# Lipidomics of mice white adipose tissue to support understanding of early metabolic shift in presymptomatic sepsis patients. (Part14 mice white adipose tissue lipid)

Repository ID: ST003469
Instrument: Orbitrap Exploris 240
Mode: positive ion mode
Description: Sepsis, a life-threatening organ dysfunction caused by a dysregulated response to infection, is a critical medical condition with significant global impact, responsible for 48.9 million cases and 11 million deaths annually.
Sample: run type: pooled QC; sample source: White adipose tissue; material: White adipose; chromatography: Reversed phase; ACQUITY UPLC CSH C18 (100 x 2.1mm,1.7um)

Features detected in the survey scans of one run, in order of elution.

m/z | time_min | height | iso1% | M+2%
355.070 | 14.22 | 4.5e6 | 33 | -
359.028 | 14.22 | 4.1e6 | 36 | -
299.062 | 14.22 | 3.6e6 | - | -
1321.380 | 14.22 | 3.6e6 | - | -
1263.328 | 14.22 | 3.4e6 | 50 | 72
268.978 | 14.22 | 2.7e6 | - | -
324.097 | 14.22 | 2.5e6 | - | -
429.089 | 14.22 | 2.1e6 | - | -
323.585 | 14.22 | 1.6e6 | - | -
1192.258 | 14.22 | 1.6e6 | - | -
223.064 | 14.22 | 1.0e6 | - | -
1260.325 | 14.23 | 6.2e6 | 105 | -
203.086 | 14.23 | 5.2e6 | - | -
1259.331 | 14.23 | 4.8e6 | - | -
1296.103 | 14.23 | 4.0e6 | - | -
1294.624 | 14.23 | 3.6e6 | 127 | -
1279.341 | 14.23 | 3.5e6 | - | -
285.010 | 14.23 | 3.0e6 | - | -
323.847 | 14.23 | 2.3e6 | - | -
323.597 | 14.23 | 1.9e6 | - | -
324.346 | 14.23 | 1.9e6 | - | -
324.595 | 14.23 | 1.7e6 | - | -
227.450 | 14.23 | 1.6e6 | - | -
323.835 | 14.23 | 1.5e6 | - | -
324.336 | 14.23 | 1.5e6 | - | -
1309.381 | 14.23 | 1.3e6 | - | -
554.176 | 14.23 | 1.3e6 | - | -
852.250 | 14.23 | 9.6e5 | - | -
1335.393 | 14.24 | 4.1e6 | - | -
1151.310 | 14.24 | 1.3e6 | - | -
1356.318 | 14.25 | 3.8e6 | 98 | -
1280.361 | 14.26 | 5.0e6 | 115 | -
1284.365 | 14.26 | 3.3e6 | - | -
1414.378 | 14.26 | 2.6e6 | - | -
837.682 | 14.26 | 2.0e6 | 64 | -
643.527 | 14.26 | 1.6e6 | - | -
818.664 | 14.26 | 1.5e6 | - | -
1252.232 | 14.26 | 1.1e6 | - | -
778.231 | 14.26 | 1.1e6 | - | -
1160.346 | 14.27 | 4.7e6 | 108 | 102
1447.382 | 14.27 | 1.4e6 | - | -
750.660 | 14.27 | 1.4e6 | - | -
1000.290 | 14.27 | 1.3e6 | - | -
1076.305 | 14.27 | 9.2e5 | - | -
694.599 | 14.28 | 7.9e6 | 43 | -
1216.065 | 14.28 | 7.2e6 | 83 | -
579.535 | 14.28 | 6.5e6 | 43 | -
635.501 | 14.28 | 4.5e6 | 42 | -
844.679 | 14.28 | 4.2e6 | 55 | -
699.554 | 14.28 | 2.8e6 | - | -
1309.300 | 14.28 | 1.9e6 | 88 | 88
998.295 | 14.28 | 1.7e6 | - | -
758.629 | 14.28 | 1.6e6 | - | -
1308.297 | 14.28 | 1.4e6 | - | -
764.576 | 14.28 | 8.9e5 | - | -
1354.337 | 14.28 | 8.7e5 | - | -
1098.323 | 14.29 | 1.5e6 | - | -
1391.189 | 14.29 | 1.3e6 | 66 | -
687.514 | 14.29 | 1.0e6 | - | -
763.586 | 14.29 | 8.1e5 | - | -
985.243 | 14.29 | 7.2e5 | - | -
746.630 | 14.30 | 3.3e6 | 48 | -
1280.376 | 14.30 | 2.9e6 | - | -
1085.308 | 14.30 | 1.9e6 | 66 | -
1084.305 | 14.30 | 1.7e6 | - | -
1123.240 | 14.30 | 1.7e6 | 51 | -
1160.282 | 14.30 | 1.4e6 | - | -
925.271 | 14.30 | 1.3e6 | - | -
894.695 | 14.30 | 1.3e6 | 75 | -
1444.379 | 14.30 | 1.1e6 | - | -
1402.244 | 14.30 | 1.0e6 | 79 | -
1113.340 | 14.31 | 5.2e6 | - | -
1112.340 | 14.31 | 4.3e6 | - | -
1155.382 | 14.31 | 4.2e6 | - | -
1115.226 | 14.31 | 3.7e6 | - | -
299.062 | 14.31 | 3.5e6 | - | -
1037.272 | 14.31 | 2.9e6 | 97 | -
1341.335 | 14.31 | 1.4e6 | 94 | -
722.528 | 14.31 | 1.4e6 | 74 | -
225.043 | 14.31 | 1.3e6 | - | -
1329.314 | 14.31 | 1.1e6 | - | -
278.834 | 14.31 | 1.0e6 | - | -
1194.253 | 14.31 | 9.0e5 | - | -
1340.334 | 14.31 | 8.9e5 | - | -
279.342 | 14.31 | 8.5e5 | - | -
308.026 | 14.31 | 8.2e5 | - | -
779.232 | 14.31 | 7.8e5 | - | -
1178.301 | 14.31 | 7.8e5 | 68 | -
684.203 | 14.31 | 7.6e5 | - | -
984.239 | 14.31 | 6.8e5 | - | -
344.976 | 14.31 | 6.7e5 | - | -
1156.394 | 14.32 | 8.1e6 | 111 | 83
778.590 | 14.32 | 5.8e6 | 54 | 14
1115.194 | 14.32 | 5.7e6 | 117 | -
1116.514 | 14.32 | 5.4e6 | 60 | -
1115.484 | 14.32 | 5.2e6 | 87 | -
359.028 | 14.32 | 3.7e6 | - | -
355.070 | 14.32 | 3.3e6 | - | -
1039.271 | 14.32 | 3.2e6 | 80 | 33
1099.327 | 14.32 | 2.6e6 | 82 | 78
645.543 | 14.32 | 2.5e6 | 38 | -
268.978 | 14.32 | 2.4e6 | - | -
285.010 | 14.32 | 2.3e6 | - | -
1141.369 | 14.32 | 2.2e6 | - | -
429.089 | 14.32 | 1.4e6 | - | -
278.593 | 14.32 | 1.3e6 | - | -
278.844 | 14.32 | 1.2e6 | - | -
705.501 | 14.32 | 9.8e5 | - | -
716.639 | 14.32 | 9.4e5 | - | -
1165.354 | 14.32 | 9.2e5 | - | -
630.193 | 14.32 | 8.9e5 | - | -
1429.239 | 14.32 | 6.8e5 | - | -
664.457 | 14.32 | 6.7e5 | - | -
281.051 | 14.32 | 6.6e5 | - | -
767.560 | 14.32 | 5.9e5 | - | -
640.588 | 14.33 | 3.5e6 | 48 | -
666.603 | 14.33 | 3.2e6 | 55 | -
671.558 | 14.33 | 2.2e6 | - | -
1253.327 | 14.33 | 7.4e5 | - | -
853.249 | 14.33 | 6.1e5 | - | -
1186.358 | 14.35 | 5.4e6 | 115 | -
950.285 | 14.35 | 2.8e6 | 83 | 63
1145.273 | 14.35 | 2.2e6 | 67 | 32
1339.377 | 14.35 | 1.6e6 | - | -
851.251 | 14.35 | 1.3e6 | - | -
1158.290 | 14.35 | 9.6e5 | - | -
942.349 | 14.35 | 9.2e5 | - | -
770.258 | 14.35 | 7.4e5 | - | -
1280.307 | 14.36 | 3.6e6 | 126 | -
1010.323 | 14.36 | 2.9e6 | 92 | 83
1333.225 | 14.37 | 1.5e6 | - | -
1159.288 | 14.37 | 1.3e6 | - | -
1371.271 | 14.37 | 1.1e6 | 70 | -
981.334 | 14.37 | 7.4e5 | - | -
666.640 | 14.38 | 3.2e6 | 49 | -
688.622 | 14.38 | 1.5e6 | 42 | -
1161.280 | 14.38 | 8.5e5 | 75 | 54
772.274 | 14.39 | 3.2e6 | 76 | 50
1252.229 | 14.39 | 8.5e5 | - | -
1444.382 | 14.39 | 8.4e5 | - | -
670.611 | 14.40 | 4.4e6 | 45 | 14
630.619 | 14.40 | 2.5e6 | 50 | -
721.719 | 14.40 | 2.2e6 | 43 | -
1100.306 | 14.40 | 1.1e6 | 95 | 106
1281.377 | 14.40 | 1.1e6 | - | -
1283.369 | 14.40 | 7.8e5 | - | -
1448.382 | 14.40 | 6.9e5 | - | -
686.585 | 14.40 | 6.0e5 | - | -
678.640 | 14.41 | 2.7e6 | 46 | -
870.695 | 14.41 | 2.2e6 | 56 | 17
700.622 | 14.41 | 2.0e6 | 49 | -
1144.271 | 14.41 | 2.0e6 | - | -
1370.271 | 14.41 | 1.5e6 | - | -
1354.252 | 14.41 | 1.4e6 | 121 | -
660.629 | 14.41 | 1.2e6 | 54 | -
1224.337 | 14.41 | 1.0e6 | - | -
1376.322 | 14.41 | 8.5e5 | 66 | -
1476.243 | 14.42 | 3.1e6 | 127 | -
622.614 | 14.42 | 2.9e6 | 46 | -
1232.272 | 14.42 | 1.7e6 | 110 | 100
1176.210 | 14.42 | 1.6e6 | 116 | -
644.596 | 14.42 | 1.6e6 | - | -
1179.210 | 14.42 | 1.5e6 | 50 | 34
1306.399 | 14.42 | 1.5e6 | 124 | -
967.317 | 14.42 | 1.3e6 | 71 | 55
966.317 | 14.42 | 1.1e6 | - | -
720.614 | 14.42 | 1.0e6 | - | -
692.620 | 14.42 | 9.6e5 | - | -
1297.287 | 14.42 | 9.0e5 | - | -
1386.288 | 14.43 | 7.7e6 | 57 | -
1356.326 | 14.43 | 2.0e6 | - | -
812.697 | 14.43 | 1.6e6 | 57 | -
834.679 | 14.43 | 1.5e6 | 44 | -
1422.274 | 14.43 | 1.4e6 | 46 | 27
817.716 | 14.43 | 1.2e6 | 81 | -
990.409 | 14.43 | 1.2e6 | 87 | 99
704.213 | 14.43 | 1.0e6 | - | -
1280.374 | 14.43 | 1.0e6 | - | -
695.703 | 14.43 | 1.0e6 | - | -
1248.332 | 14.43 | 9.0e5 | 104 | 90
1282.371 | 14.43 | 8.7e5 | - | -
1284.275 | 14.43 | 6.3e5 | - | -
1237.320 | 14.43 | 6.0e5 | - | -
1264.354 | 14.44 | 7.5e6 | 71 | 44
906.260 | 14.44 | 6.5e6 | 86 | 69
1262.355 | 14.44 | 5.0e6 | 117 | -
1256.437 | 14.44 | 1.6e6 | 98 | -
652.624 | 14.44 | 1.4e6 | - | -
666.603 | 14.44 | 1.3e6 | - | -
876.303 | 14.44 | 8.9e5 | - | -
708.614 | 14.44 | 8.0e5 | - | -
359.029 | 14.46 | 3.2e6 | 18 | -
1409.410 | 14.46 | 2.3e6 | - | -
268.978 | 14.46 | 2.2e6 | - | -
1439.461 | 14.46 | 8.5e5 | - | -
1462.211 | 14.46 | 7.3e5 | - | -
446.121 | 14.46 | 6.6e5 | - | -
1389.310 | 14.47 | 7.9e6 | 124 | -
1368.165 | 14.47 | 5.7e6 | - | -
1369.560 | 14.47 | 5.3e6 | - | -
1372.601 | 14.47 | 4.3e6 | - | -
1369.103 | 14.47 | 3.1e6 | 239 | -
1333.346 | 14.47 | 2.7e6 | 117 | -
299.062 | 14.47 | 2.7e6 | - | -
355.070 | 14.47 | 2.6e6 | 34 | -
1369.667 | 14.47 | 2.6e6 | - | -
1353.359 | 14.47 | 2.4e6 | 126 | -
1395.400 | 14.47 | 2.3e6 | - | -
285.010 | 14.47 | 1.6e6 | - | -
342.103 | 14.47 | 1.2e6 | - | -
342.470 | 14.47 | 1.1e6 | - | -
342.720 | 14.47 | 1.1e6 | - | -
225.043 | 14.47 | 1.0e6 | - | -
1001.288 | 14.47 | 9.7e5 | - | -
297.082 | 14.47 | 9.2e5 | - | -
342.852 | 14.47 | 9.1e5 | 66 | -
342.339 | 14.47 | 9.0e5 | - | -
429.089 | 14.47 | 8.9e5 | - | -
343.101 | 14.47 | 8.8e5 | - | -
1394.399 | 14.47 | 8.6e5 | - | -
342.589 | 14.47 | 8.1e5 | - | -
342.089 | 14.47 | 8.1e5 | - | -
1126.390 | 14.47 | 7.9e5 | - | -
1334.208 | 14.47 | 7.5e5 | - | -
792.606 | 14.47 | 6.3e5 | - | -
1128.390 | 14.48 | 1.4e6 | 75 | -
1440.460 | 14.48 | 1.3e6 | 63 | -
342.353 | 14.48 | 1.3e6 | - | -
1127.392 | 14.48 | 1.3e6 | - | -
1417.383 | 14.48 | 1.2e6 | - | -
1112.346 | 14.48 | 1.2e6 | 74 | -
342.603 | 14.48 | 1.1e6 | - | -
1419.384 | 14.48 | 9.1e5 | 113 | 70
203.086 | 14.49 | 2.8e6 | - | -
1383.393 | 14.49 | 9.8e5 | 96 | 89
950.285 | 14.50 | 1.3e6 | 90 | -
1193.259 | 14.50 | 1.3e6 | - | -
1042.334 | 14.50 | 9.3e5 | - | -
1458.312 | 14.50 | 8.4e5 | - | -
565.567 | 14.50 | 7.2e5 | - | -
1472.339 | 14.51 | 2.2e6 | 145 | -
1100.213 | 14.51 | 2.0e6 | 97 | 98
670.611 | 14.51 | 1.0e6 | - | -
1190.265 | 14.51 | 9.8e5 | - | -
1477.344 | 14.51 | 8.1e5 | - | -
829.716 | 14.52 | 9.2e5 | 55 | -
1448.387 | 14.52 | 6.7e5 | - | -
648.605 | 14.53 | 8.1e5 | - | -
966.225 | 14.53 | 6.1e5 | 92 | 91
1102.303 | 14.53 | 5.8e5 | - | -
1298.366 | 14.54 | 6.5e6 | - | -
1040.245 | 14.54 | 4.5e6 | 96 | 85
1294.286 | 14.54 | 1.2e6 | 126 | -
1482.241 | 14.54 | 9.0e5 | - | -
1350.432 | 14.54 | 7.6e5 | 129 | -
1301.363 | 14.54 | 6.8e5 | - | -
1096.308 | 14.54 | 5.9e5 | 59 | 94
1326.322 | 14.55 | 7.2e6 | 59 | -
1235.364 | 14.55 | 3.8e6 | 97 | 66
1234.362 | 14.55 | 2.8e6 | - | -
1308.304 | 14.55 | 1.2e6 | - | -
1224.345 | 14.55 | 1.2e6 | 41 | -
1430.346 | 14.55 | 1.2e6 | 87 | -
1312.304 | 14.55 | 9.0e5 | - | -
1423.273 | 14.55 | 5.9e5 | - | -
1288.190 | 14.55 | 5.8e5 | 96 | 80
1265.393 | 14.56 | 2.2e6 | - | -
1250.233 | 14.56 | 7.7e5 | - | -
1274.259 | 14.56 | 6.7e5 | - | -
1341.278 | 14.56 | 6.5e5 | 112 | -
592.676 | 14.57 | 2.8e6 | 44 | -
962.322 | 14.57 | 2.4e6 | 89 | 77
1370.281 | 14.57 | 1.4e6 | - | -
1357.316 | 14.58 | 5.8e6 | 100 | 74
1328.320 | 14.58 | 2.3e6 | - | -
1416.376 | 14.58 | 1.2e6 | - | -
656.583 | 14.58 | 1.2e6 | - | -
650.646 | 14.58 | 6.7e5 | - | -
1414.373 | 14.59 | 2.6e6 | - | -
429.089 | 14.59 | 1.1e6 | - | -
1428.354 | 14.59 | 9.0e5 | - | -
1400.247 | 14.59 | 7.6e5 | - | -
300.145 | 14.59 | 6.0e5 | - | -
1230.413 | 14.61 | 6.4e6 | 101 | 88
203.086 | 14.61 | 3.1e6 | - | -
1229.400 | 14.61 | 2.8e6 | - | -
359.028 | 14.61 | 2.4e6 | 27 | -
1111.289 | 14.61 | 2.3e6 | 110 | -
682.599 | 14.61 | 2.1e6 | - | -
1431.375 | 14.61 | 2.0e6 | - | -
1215.387 | 14.61 | 2.0e6 | - | -
355.070 | 14.61 | 1.8e6 | - | -
1173.351 | 14.61 | 1.4e6 | 103 | -
844.277 | 14.61 | 1.3e6 | - | -
845.278 | 14.61 | 1.3e6 | 83 | -
227.450 | 14.61 | 1.1e6 | - | -
297.348 | 14.61 | 9.7e5 | - | -
297.098 | 14.61 | 9.6e5 | - | -
1313.300 | 14.61 | 7.7e5 | - | -
297.848 | 14.61 | 6.6e5 | - | -
1418.373 | 14.61 | 6.5e5 | - | -
1354.333 | 14.62 | 2.1e6 | - | -
299.062 | 14.62 | 1.9e6 | - | -
268.978 | 14.62 | 1.5e6 | - | -
703.215 | 14.62 | 1.3e6 | - | -
285.009 | 14.62 | 1.2e6 | - | -
1402.246 | 14.62 | 1.2e6 | - | -
297.598 | 14.62 | 8.4e5 | - | -
519.139 | 14.62 | 7.9e5 | - | -
225.043 | 14.62 | 7.9e5 | - | -
758.222 | 14.62 | 6.9e5 | - | -
616.463 | 14.62 | 6.2e5 | - | -
1356.321 | 14.63 | 5.5e6 | - | -
1355.334 | 14.63 | 3.1e6 | - | -
834.276 | 14.63 | 1.7e6 | - | -
832.278 | 14.63 | 1.5e6 | - | -
680.656 | 14.63 | 6.5e5 | - | -
1260.377 | 14.64 | 3.6e6 | 108 | -
1130.330 | 14.64 | 2.4e6 | 110 | 99
760.645 | 14.64 | 2.0e6 | 61 | -
833.279 | 14.64 | 1.3e6 | - | -
708.614 | 14.64 | 1.3e6 | 43 | -
765.601 | 14.64 | 1.2e6 | - | -
1235.325 | 14.64 | 1.0e6 | 105 | -
1043.246 | 14.64 | 8.4e5 | 46 | -
1250.337 | 14.64 | 8.0e5 | 86 | -
986.758 | 14.64 | 7.9e5 | - | -
1248.340 | 14.65 | 1.1e6 | - | -
1234.329 | 14.65 | 7.9e5 | - | -
1086.344 | 14.66 | 1.8e6 | 65 | -
1084.343 | 14.66 | 1.5e6 | 107 | -
1381.419 | 14.66 | 1.3e6 | 91 | 85
1380.421 | 14.66 | 8.7e5 | - | -
734.629 | 14.66 | 5.9e5 | - | -
482.405 | 14.66 | 5.7e5 | - | -
1057.277 | 14.67 | 4.8e6 | 93 | 54
786.662 | 14.67 | 1.4e6 | 61 | -
1056.277 | 14.68 | 4.3e6 | - | -
1412.375 | 14.68 | 2.0e6 | - | -
658.611 | 14.68 | 6.8e5 | 48 | -
463.131 | 14.68 | 6.5e5 | - | -
446.120 | 14.68 | 6.2e5 | - | -
1249.238 | 14.68 | 5.8e5 | - | -
1443.165 | 14.69 | 5.0e6 | 122 | 85
1464.329 | 14.69 | 4.8e6 | 118 | 94
1443.217 | 14.69 | 3.9e6 | 125 | 94
1443.642 | 14.69 | 3.9e6 | 125 | -
1442.167 | 14.69 | 3.2e6 | - | -
1463.328 | 14.69 | 3.2e6 | - | -
1446.207 | 14.69 | 3.1e6 | 49 | -
1446.637 | 14.69 | 2.8e6 | - | -
1408.369 | 14.69 | 2.5e6 | 97 | 74
1443.098 | 14.69 | 2.0e6 | 129 | -
359.029 | 14.69 | 1.9e6 | - | -
1444.707 | 14.69 | 1.8e6 | 212 | -
1427.374 | 14.69 | 1.6e6 | 105 | -
1407.362 | 14.69 | 1.5e6 | - | -
636.630 | 14.69 | 1.3e6 | 53 | -
1446.095 | 14.69 | 1.1e6 | - | -
361.224 | 14.69 | 8.1e5 | - | -
1330.456 | 14.69 | 8.0e5 | 130 | 104
360.608 | 14.69 | 7.7e5 | - | -
361.108 | 14.69 | 7.4e5 | 70 | -
360.975 | 14.69 | 7.0e5 | - | -
360.859 | 14.69 | 7.0e5 | 71 | -
1468.424 | 14.69 | 5.7e5 | - | -
1484.440 | 14.70 | 4.4e6 | 133 | -
1469.425 | 14.70 | 1.9e6 | - | -
666.639 | 14.70 | 1.1e6 | - | -
1483.423 | 14.70 | 1.0e6 | - | -
818.278 | 14.70 | 6.2e5 | - | -
705.213 | 14.70 | 5.7e5 | - | -
1416.278 | 14.72 | 5.7e6 | 122 | -
1421.276 | 14.72 | 2.8e6 | - | -
1190.270 | 14.72 | 6.9e5 | 86 | -
1456.415 | 14.72 | 6.2e5 | 141 | -
1478.341 | 14.72 | 5.8e5 | - | -
1475.339 | 14.73 | 2.7e6 | 64 | -
846.695 | 14.73 | 2.0e6 | 44 | -
779.231 | 14.73 | 7.8e5 | 36 | -
879.745 | 14.73 | 6.0e5 | 130 | -
1413.375 | 14.75 | 2.4e6 | - | -
1200.410 | 14.75 | 1.4e6 | 118 | -
1251.332 | 14.75 | 5.8e5 | - | -
872.710 | 14.76 | 3.7e6 | 56 | 19
996.309 | 14.76 | 2.3e6 | 84 | 98
1415.375 | 14.76 | 2.0e6 | - | -
1172.376 | 14.76 | 1.3e6 | 84 | 90
1362.306 | 14.76 | 9.7e5 | 50 | -
1423.275 | 14.76 | 7.1e5 | - | -
670.241 | 14.76 | 6.5e5 | - | -
1036.393 | 14.76 | 6.5e5 | - | -
1187.388 | 14.76 | 5.9e5 | - | -
1001.289 | 14.76 | 5.9e5 | - | -
966.263 | 14.77 | 4.3e6 | 97 | 95
1064.427 | 14.77 | 1.6e6 | 78 | 69
1474.338 | 14.78 | 3.4e6 | - | -
846.293 | 14.78 | 1.6e6 | - | -
847.293 | 14.78 | 1.4e6 | - | -
848.292 | 14.78 | 1.2e6 | 56 | -
